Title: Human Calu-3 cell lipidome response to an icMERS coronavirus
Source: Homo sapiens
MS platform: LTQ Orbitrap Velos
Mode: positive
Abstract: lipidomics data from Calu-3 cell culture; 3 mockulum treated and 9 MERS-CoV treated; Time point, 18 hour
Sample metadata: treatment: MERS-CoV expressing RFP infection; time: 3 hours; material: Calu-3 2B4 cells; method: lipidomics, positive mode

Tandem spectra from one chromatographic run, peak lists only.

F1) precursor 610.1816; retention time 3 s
mz: [355.070, 221.084, 285.010, 281.051, 299.062, 400.984, 149.045, 266.999, 415.037, 239.095, 418.994]
intensity: [100, 31, 22, 19, 14, 14, 13, 11, 11, 10, 4]

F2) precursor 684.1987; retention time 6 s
mz: [341.017, 359.028, 221.084, 149.045, 225.043, 355.070, 285.009, 281.051, 400.984, 299.062, 266.999, 239.095, 147.066, 324.986, 207.032, 429.089, 418.995, 223.064, 167.055]
intensity: [100, 74, 50, 44, 39, 32, 30, 24, 20, 17, 16, 16, 15, 11, 11, 6, 6, 6, 5]

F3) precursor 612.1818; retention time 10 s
mz: [357.067, 355.070, 356.070, 221.085, 149.045, 285.010, 402.983, 281.051, 283.048, 223.080, 287.007, 417.033, 239.095, 299.062, 301.059, 222.085, 266.999, 286.010, 282.051, 268.997, 147.066, 420.993]
intensity: [100, 66, 42, 34, 19, 19, 18, 17, 15, 14, 13, 13, 11, 10, 10, 9, 9, 9, 9, 7, 7, 6]

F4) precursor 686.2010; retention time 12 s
mz: [343.015, 341.018, 361.026, 359.029, 221.085, 357.068, 355.070, 149.045, 431.087, 342.018, 225.044, 360.029, 356.071, 429.089, 239.095, 402.982, 281.052, 223.081, 430.089, 222.085, 227.040, 299.062]
intensity: [100, 86, 72, 67, 62, 59, 57, 48, 48, 48, 38, 38, 36, 23, 22, 21, 19, 18, 18, 17, 15, 15]

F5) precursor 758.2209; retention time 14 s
mz: [281.051, 341.018, 299.062, 149.045, 221.085, 415.037, 359.029, 355.070, 225.043, 239.096, 429.089, 147.066, 344.976, 207.032, 285.009, 475.005, 326.965, 167.056, 266.998, 171.154, 400.981]
intensity: [100, 75, 68, 53, 50, 49, 48, 45, 26, 18, 15, 15, 15, 12, 9, 8, 8, 6, 5, 4, 4]

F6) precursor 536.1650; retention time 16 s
mz: [281.051, 299.062, 149.045, 344.976, 415.037, 147.066, 326.966, 341.018, 221.084, 359.028, 223.064, 167.055, 225.042, 239.095]
intensity: [100, 70, 55, 26, 21, 19, 18, 14, 13, 8, 8, 8, 6, 6]

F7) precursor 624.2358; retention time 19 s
mz: [221.084, 225.043, 295.103, 149.045, 239.095, 281.051, 299.062, 207.032, 369.122, 147.065, 355.071]
intensity: [100, 52, 36, 31, 31, 30, 19, 16, 9, 8, 6]

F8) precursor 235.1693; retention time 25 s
mz: [217.216, 179.122, 174.980, 218.052, 121.014, 199.238, 97.125, 122.875, 189.140, 128.937, 153.007, 194.073, 99.078, 207.080, 106.012, 200.246, 147.112, 136.835]
intensity: [100, 70, 23, 21, 18, 15, 14, 13, 13, 9, 8, 8, 6, 5, 5, 5, 5, 4]

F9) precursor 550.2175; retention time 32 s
mz: [221.084, 225.042, 149.045, 239.096, 281.052, 207.033, 295.103, 299.061, 369.121, 147.066, 212.035, 447.182, 166.990, 321.128, 429.156, 99.919, 201.191, 346.761]
intensity: [100, 44, 37, 28, 25, 19, 18, 16, 14, 8, 6, 6, 6, 6, 5, 5, 5, 5]

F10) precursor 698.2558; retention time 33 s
mz: [221.084, 225.043, 149.045, 281.051, 239.095, 299.061, 295.103, 147.066, 207.033, 369.122, 454.748, 236.943, 335.401, 400.239, 142.891, 673.743, 209.020, 123.935, 116.878]
intensity: [100, 50, 49, 37, 32, 32, 26, 17, 17, 12, 6, 6, 5, 5, 5, 5, 5, 4, 4]

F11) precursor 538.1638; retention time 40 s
mz: [521.140, 505.170, 283.065, 282.043, 281.105, 519.879]
intensity: [100, 39, 14, 6, 6, 5]

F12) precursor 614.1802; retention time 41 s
mz: [357.109, 359.085, 358.061, 356.181, 355.044, 597.129, 581.239, 373.208, 375.181, 580.399, 595.854, 223.162, 221.171]
intensity: [100, 77, 60, 35, 22, 14, 13, 12, 8, 6, 6, 5, 5]

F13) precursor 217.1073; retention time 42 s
mz: [172.989, 199.102, 154.939, 157.020, 199.886, 111.000, 181.135, 155.879, 129.062, 135.086, 83.086]
intensity: [100, 89, 77, 21, 18, 7, 7, 7, 5, 5, 5]

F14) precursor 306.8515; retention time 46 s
mz: [289.023, 248.162, 279.277, 261.181, 169.177, 179.172, 249.224, 275.265, 180.844, 244.045, 167.082, 263.953, 224.988, 281.012, 124.149, 112.058, 266.073, 177.215, 220.951, 289.970]
intensity: [100, 29, 22, 22, 16, 9, 9, 8, 8, 8, 8, 6, 6, 6, 6, 6, 5, 4, 4, 4]

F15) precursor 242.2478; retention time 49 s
mz: [225.038, 224.213, 108.973, 199.079, 148.081, 197.912, 214.176, 206.878, 175.962, 116.090, 104.923, 136.044, 88.041, 55.016, 186.184, 196.189, 143.024, 182.891, 97.078, 214.891]
intensity: [100, 87, 45, 31, 29, 28, 25, 24, 23, 18, 17, 16, 16, 12, 11, 10, 10, 9, 7, 6]

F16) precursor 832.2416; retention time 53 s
mz: [355.042, 503.176, 429.092, 281.070, 745.564, 266.939, 746.882, 299.048, 651.680, 796.283, 813.614, 636.977, 801.821]
intensity: [100, 32, 17, 16, 15, 7, 7, 7, 5, 5, 4, 4, 4]

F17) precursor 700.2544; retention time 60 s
mz: [371.173, 683.376, 221.067, 295.154, 370.253, 682.653, 297.131, 369.284, 239.260, 680.869, 445.216, 517.182, 223.069, 222.104, 671.121, 670.330, 321.282, 355.264, 444.378, 517.920, 206.955, 571.201]
intensity: [100, 81, 79, 67, 49, 47, 35, 34, 30, 20, 20, 19, 18, 18, 17, 14, 13, 12, 12, 11, 11, 11]

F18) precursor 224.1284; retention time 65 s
mz: [207.142, 208.121, 206.132, 165.064, 193.108, 188.133, 179.123, 167.031, 128.155, 208.976, 100.136, 152.124, 151.178, 189.221, 199.086, 192.244, 121.019, 181.048, 137.017]
intensity: [100, 52, 45, 34, 25, 22, 19, 16, 14, 11, 10, 10, 9, 8, 7, 7, 6, 5, 5]

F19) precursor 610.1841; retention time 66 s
mz: [355.070, 221.085, 285.010, 281.051, 299.062, 400.985, 149.045, 266.999, 415.037, 239.095, 418.995]
intensity: [100, 32, 21, 20, 15, 14, 14, 12, 11, 10, 4]

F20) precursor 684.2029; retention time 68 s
mz: [341.018, 359.029, 355.070, 221.084, 429.088, 149.045, 225.043, 285.010, 281.051, 400.985, 239.095, 299.062, 207.032, 266.999, 147.066, 223.064, 475.004, 418.995]
intensity: [100, 76, 65, 47, 37, 28, 26, 18, 17, 15, 13, 13, 9, 9, 7, 6, 6, 4]

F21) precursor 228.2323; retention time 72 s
mz: [210.237, 211.217, 193.247, 192.185, 174.119, 185.132, 169.006, 170.109, 164.925, 150.153, 88.025, 100.969, 122.957, 168.036, 183.888, 203.013]
intensity: [100, 71, 62, 34, 24, 21, 19, 17, 15, 15, 12, 11, 11, 10, 9, 7]

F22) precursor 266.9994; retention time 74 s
mz: [249.200, 207.202, 169.096, 225.147, 123.032, 208.212, 137.090, 211.004, 127.026, 239.290, 189.141, 139.078, 85.056, 135.094, 223.879]
intensity: [100, 19, 14, 12, 10, 9, 8, 7, 6, 6, 6, 6, 5, 4, 4]

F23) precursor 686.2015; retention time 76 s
mz: [343.015, 341.018, 357.067, 361.026, 359.029, 221.084, 355.070, 431.087, 149.045, 342.018, 225.043, 360.029, 356.071, 285.009, 429.089, 239.095, 281.052, 222.086, 299.062, 147.066, 402.982, 430.092]
intensity: [100, 94, 69, 68, 67, 64, 59, 54, 48, 42, 41, 36, 30, 22, 22, 21, 20, 19, 17, 16, 16, 15]

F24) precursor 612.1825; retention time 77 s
mz: [357.068, 355.070, 356.071, 221.084, 149.045, 402.983, 285.010, 281.051, 223.081, 287.007, 283.048, 417.035, 299.062, 239.095, 266.999, 301.059, 222.084, 286.010, 268.997, 147.066, 400.985, 282.051]
intensity: [100, 62, 37, 36, 21, 19, 18, 16, 16, 15, 13, 12, 12, 11, 11, 10, 9, 9, 8, 7, 7, 6]

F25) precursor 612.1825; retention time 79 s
mz: [357.116, 355.075, 356.120, 579.157, 595.137, 373.121]
intensity: [100, 51, 35, 7, 6, 5]

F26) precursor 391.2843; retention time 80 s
mz: [148.977, 279.161, 167.053, 261.055, 71.099, 373.200]
intensity: [100, 82, 22, 15, 10, 5]

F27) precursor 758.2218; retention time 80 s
mz: [281.051, 299.062, 341.018, 415.036, 355.070, 221.084, 149.045, 359.028, 429.088, 225.043, 147.066, 503.107, 239.094, 295.105, 207.033, 344.975, 475.002, 285.010, 400.985, 266.997]
intensity: [100, 73, 70, 65, 57, 50, 43, 42, 37, 19, 14, 12, 10, 8, 8, 7, 7, 6, 5, 4]

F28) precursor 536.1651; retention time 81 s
mz: [281.051, 299.062, 149.045, 344.977, 326.966, 147.066, 415.036, 341.018, 221.084, 225.042, 359.029, 167.056, 223.064]
intensity: [100, 67, 62, 28, 21, 21, 16, 15, 15, 8, 8, 7, 6]

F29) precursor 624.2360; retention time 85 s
mz: [221.084, 225.043, 295.103, 239.095, 149.045, 281.051, 299.062, 207.032, 369.122, 147.066, 355.069, 209.011, 167.056]
intensity: [100, 59, 39, 33, 33, 28, 21, 18, 11, 10, 8, 5, 4]

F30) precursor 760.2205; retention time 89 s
mz: [505.164, 280.972, 283.032, 503.246, 431.145, 504.163, 429.079, 299.020, 430.224, 282.074, 301.033, 355.114, 357.136, 343.139, 417.022, 300.304, 415.128, 743.311, 416.166, 341.145, 742.703, 700.199]
intensity: [100, 63, 44, 42, 37, 25, 22, 21, 20, 19, 16, 15, 12, 10, 9, 8, 7, 6, 6, 5, 5, 4]

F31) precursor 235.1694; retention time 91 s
mz: [217.187, 179.072, 165.143, 128.905, 177.128, 139.054, 161.187, 207.146, 135.063, 193.096, 149.107, 208.181, 189.126, 113.010, 175.224, 133.060, 111.123, 80.962, 178.105, 180.136]
intensity: [100, 83, 22, 17, 16, 16, 14, 13, 13, 10, 10, 10, 9, 8, 7, 6, 5, 5, 5, 4]

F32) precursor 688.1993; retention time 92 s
mz: [433.142, 431.206, 432.199, 430.174, 357.165, 345.080, 342.033, 355.144, 283.144, 429.338, 343.990, 670.033, 342.975, 356.142, 359.011, 671.098, 358.226, 591.149]
intensity: [100, 95, 58, 40, 30, 11, 10, 10, 10, 9, 9, 8, 8, 7, 7, 6, 5, 4]

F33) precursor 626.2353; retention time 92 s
mz: [221.084, 225.042, 223.081, 149.045, 239.096, 222.084, 281.051, 227.039, 295.102, 147.066, 207.033, 297.100, 299.061, 283.048, 296.102, 282.055, 226.044, 301.058, 300.063, 151.042, 560.977, 240.094]
intensity: [100, 51, 47, 41, 29, 25, 22, 22, 20, 16, 16, 16, 16, 15, 14, 12, 11, 11, 10, 9, 9, 8]

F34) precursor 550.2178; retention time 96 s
mz: [221.084, 239.095, 225.042, 149.045, 281.050, 295.102, 299.060, 207.032, 369.121, 147.065, 343.255, 101.015, 495.657, 142.856, 346.079, 530.826, 418.110, 152.108, 315.155, 116.927]
intensity: [100, 31, 31, 30, 20, 20, 19, 15, 10, 10, 6, 6, 6, 6, 6, 6, 5, 5, 5, 5]

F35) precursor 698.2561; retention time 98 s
mz: [221.084, 225.043, 149.045, 281.051, 239.095, 295.104, 299.062, 207.031, 355.072, 167.052, 177.002, 587.388, 486.099, 310.893, 467.928, 427.425, 107.918, 537.554]
intensity: [100, 55, 42, 35, 27, 26, 25, 14, 11, 7, 7, 6, 6, 6, 5, 5, 5, 5]

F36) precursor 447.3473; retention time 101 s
mz: [289.224, 141.154, 431.075, 307.269, 429.134, 402.711, 421.893, 386.962, 350.120, 307.884, 375.826, 404.063, 287.688, 430.135, 432.244, 342.087, 343.279]
intensity: [100, 81, 47, 31, 23, 17, 15, 14, 9, 9, 8, 8, 8, 7, 5, 5, 4]

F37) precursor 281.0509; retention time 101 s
mz: [281.051, 264.239, 246.229, 228.745, 202.097, 164.924, 172.107]
intensity: [100, 5, 4, 2, 2, 2, 2]

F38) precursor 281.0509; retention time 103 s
mz: [263.245, 264.308, 245.304, 165.078, 235.283, 171.178, 265.273, 123.006, 143.107, 129.166, 223.034, 154.899, 240.014, 185.220, 254.954, 236.932]
intensity: [100, 48, 37, 15, 11, 9, 8, 7, 6, 5, 5, 5, 5, 4, 4, 4]

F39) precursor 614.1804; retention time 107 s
mz: [357.086, 358.053, 359.070, 356.122, 355.102, 581.231, 597.228, 373.178, 596.487, 225.230, 282.951, 221.159, 223.105, 493.158, 282.100, 372.317]
intensity: [100, 63, 56, 31, 20, 19, 11, 9, 8, 6, 5, 5, 5, 4, 4, 4]

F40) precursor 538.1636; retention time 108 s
mz: [521.230, 505.145, 520.502, 281.012, 283.017]
intensity: [100, 49, 17, 11, 10]

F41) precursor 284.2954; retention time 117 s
mz: [284.298, 267.113, 249.272, 266.221, 137.179, 243.086, 229.122, 211.257, 214.172, 224.126, 213.106, 142.934, 247.207, 228.117, 112.116, 171.091, 141.027, 184.869, 169.152, 125.016, 257.203, 155.949]
intensity: [100, 56, 29, 16, 8, 8, 8, 6, 5, 5, 5, 4, 4, 4, 4, 4, 3, 3, 3, 3, 3, 3]

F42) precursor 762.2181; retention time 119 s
mz: [577.558, 507.207, 505.064, 283.098, 506.067, 433.117, 431.091, 284.024, 280.996, 299.121, 430.243, 590.392, 521.412, 744.246, 300.009, 729.396, 355.226, 745.423, 357.176, 370.224, 344.055, 447.170]
intensity: [100, 73, 56, 40, 32, 30, 28, 20, 17, 16, 15, 14, 14, 14, 12, 12, 11, 11, 10, 9, 7, 7]

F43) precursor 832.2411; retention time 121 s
mz: [355.174, 281.072, 429.143, 249.042, 577.338, 221.040, 633.782, 731.725, 815.236, 299.129, 592.889, 503.167, 745.875, 761.081, 796.431, 341.036, 251.053]
intensity: [100, 23, 12, 10, 9, 9, 8, 8, 8, 8, 7, 7, 7, 5, 4, 4, 4]

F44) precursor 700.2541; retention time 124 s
mz: [683.043, 371.198, 221.016, 369.111, 223.032, 295.131, 370.048, 297.067, 222.155, 442.975, 681.261, 206.984, 225.989, 209.038, 690.605, 552.906, 296.063, 223.921, 281.104, 527.993, 536.196, 625.435]
intensity: [100, 78, 57, 42, 39, 35, 32, 27, 25, 19, 18, 15, 12, 11, 10, 10, 10, 9, 9, 8, 7, 6]

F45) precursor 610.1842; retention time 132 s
mz: [355.070, 221.085, 285.010, 281.051, 400.985, 299.062, 149.045, 266.999, 415.037, 239.095, 418.994]
intensity: [100, 30, 22, 20, 15, 14, 13, 11, 10, 9, 5]

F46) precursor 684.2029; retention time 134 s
mz: [341.018, 359.029, 355.070, 221.084, 429.088, 149.045, 225.043, 281.051, 285.010, 400.984, 239.095, 299.062, 207.032, 266.999, 147.066, 475.002, 223.064, 418.996]
intensity: [100, 74, 65, 45, 39, 27, 26, 17, 17, 14, 13, 13, 10, 9, 9, 7, 6, 5]

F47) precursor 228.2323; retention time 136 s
mz: [211.113, 210.143, 193.239, 192.222, 183.121, 88.079, 151.153, 128.126, 165.100, 96.853, 170.210, 74.069, 72.013, 167.118]
intensity: [100, 74, 39, 30, 27, 25, 20, 16, 12, 10, 9, 7, 4, 4]

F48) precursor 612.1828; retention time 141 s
mz: [357.067, 355.070, 221.084, 356.070, 281.051, 402.982, 149.045, 285.009, 287.007, 283.048, 223.081, 417.035, 239.095, 299.061, 222.085, 266.999, 301.060, 282.052, 147.065, 268.996, 420.993, 401.983]
intensity: [100, 61, 36, 34, 17, 17, 17, 17, 14, 14, 13, 12, 12, 10, 9, 9, 8, 7, 7, 7, 6, 5]

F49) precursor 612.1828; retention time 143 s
mz: [357.044, 355.058, 356.074, 373.126, 595.268, 579.181, 281.097, 221.094]
intensity: [100, 56, 34, 6, 6, 6, 5, 4]

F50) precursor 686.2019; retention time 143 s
mz: [343.015, 341.017, 361.026, 221.084, 357.068, 359.029, 355.070, 342.018, 149.045, 431.087, 225.043, 360.029, 356.071, 429.088, 281.051, 239.095, 223.079, 285.010, 222.085, 402.982, 430.090, 147.066]
intensity: [100, 91, 76, 69, 64, 60, 56, 55, 50, 46, 45, 39, 34, 24, 23, 19, 19, 18, 17, 17, 14, 14]

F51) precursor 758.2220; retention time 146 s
mz: [281.051, 415.037, 299.062, 341.017, 355.070, 149.045, 359.028, 221.084, 429.088, 225.043, 503.109, 239.096, 147.065, 344.976, 207.032, 475.006, 295.104, 326.967, 167.055]
intensity: [100, 67, 64, 56, 50, 44, 43, 41, 35, 21, 12, 11, 9, 9, 8, 6, 6, 5, 5]

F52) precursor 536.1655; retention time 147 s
mz: [281.051, 299.062, 149.045, 344.977, 147.066, 326.966, 221.084, 415.037, 341.019, 359.028, 225.043, 223.063, 167.056]
intensity: [100, 71, 63, 26, 21, 18, 16, 15, 11, 10, 7, 6, 6]

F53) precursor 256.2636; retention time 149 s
mz: [238.121, 239.139, 169.102, 130.095, 196.115, 95.995, 69.057, 213.272, 123.123, 225.177, 197.077, 192.084, 229.914, 241.112, 107.065, 116.147, 102.111]
intensity: [100, 94, 26, 26, 25, 18, 16, 15, 15, 11, 11, 10, 9, 8, 7, 7, 6]

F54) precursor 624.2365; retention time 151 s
mz: [221.084, 225.043, 295.103, 149.045, 239.095, 281.051, 299.062, 207.032, 369.122, 147.066, 355.070]
intensity: [100, 54, 33, 33, 31, 24, 19, 18, 10, 10, 6]

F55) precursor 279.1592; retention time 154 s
mz: [205.069, 243.230, 149.042, 261.198, 223.154, 244.210, 167.110]
intensity: [100, 13, 13, 10, 6, 4, 4]

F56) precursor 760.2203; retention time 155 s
mz: [505.162, 281.041, 283.068, 503.133, 431.160, 282.041, 504.301, 430.137, 429.222, 299.131, 357.148, 341.076, 343.063, 417.133, 359.159, 742.800, 501.083, 221.058, 355.193, 727.214, 222.165]
intensity: [100, 58, 39, 37, 37, 30, 29, 25, 25, 11, 11, 9, 8, 7, 7, 5, 5, 5, 4, 4, 4]

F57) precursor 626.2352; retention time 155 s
mz: [221.084, 225.043, 149.045, 223.081, 239.095, 227.039, 281.053, 222.085, 299.060, 207.033, 295.104, 226.044, 283.049, 241.091, 297.100, 301.058, 282.050, 240.096, 147.066, 357.064, 151.041, 493.130]
intensity: [100, 53, 44, 35, 29, 28, 20, 20, 18, 17, 16, 15, 14, 14, 11, 11, 11, 11, 10, 9, 6, 6]

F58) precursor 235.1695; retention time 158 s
mz: [217.211, 179.175, 193.085, 207.162, 134.992, 189.182, 147.070, 190.147, 177.099, 173.034, 193.900, 218.170, 158.890, 107.003]
intensity: [100, 41, 22, 17, 12, 7, 7, 6, 6, 5, 5, 5, 4, 4]

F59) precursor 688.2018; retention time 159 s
mz: [431.094, 432.138, 433.198, 430.148, 343.093, 357.106, 356.064, 671.082, 341.075, 344.929, 429.180, 630.157, 449.321, 358.089, 670.055, 359.110, 608.870, 297.206, 529.231, 221.067, 344.072, 570.253]
intensity: [100, 64, 61, 24, 17, 17, 12, 10, 9, 9, 7, 6, 6, 6, 6, 5, 5, 5, 5, 4, 4, 4]

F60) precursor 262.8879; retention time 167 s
mz: [245.085, 244.115, 245.946, 123.070, 203.062, 235.183, 131.968, 218.114, 158.086, 149.079, 144.921, 231.109, 227.080, 189.156, 80.984, 179.076]
intensity: [100, 56, 13, 10, 8, 8, 6, 6, 5, 5, 5, 5, 5, 4, 4, 4]

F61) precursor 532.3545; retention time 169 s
mz: [375.172, 431.235, 487.297, 532.355]
intensity: [100, 86, 32, 6]

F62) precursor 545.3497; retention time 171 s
mz: [527.455, 536.702, 500.446, 528.416, 482.296, 516.415, 454.409, 187.118, 501.242, 509.471, 502.417, 410.149, 499.355, 409.295, 403.245, 435.057, 294.266, 381.305, 432.335, 368.135, 320.221, 190.999]
intensity: [100, 60, 55, 55, 32, 19, 15, 12, 12, 11, 11, 11, 11, 10, 10, 10, 9, 9, 8, 8, 8, 8]

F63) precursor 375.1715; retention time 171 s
mz: [319.109, 375.172, 263.047]
intensity: [100, 59, 47]
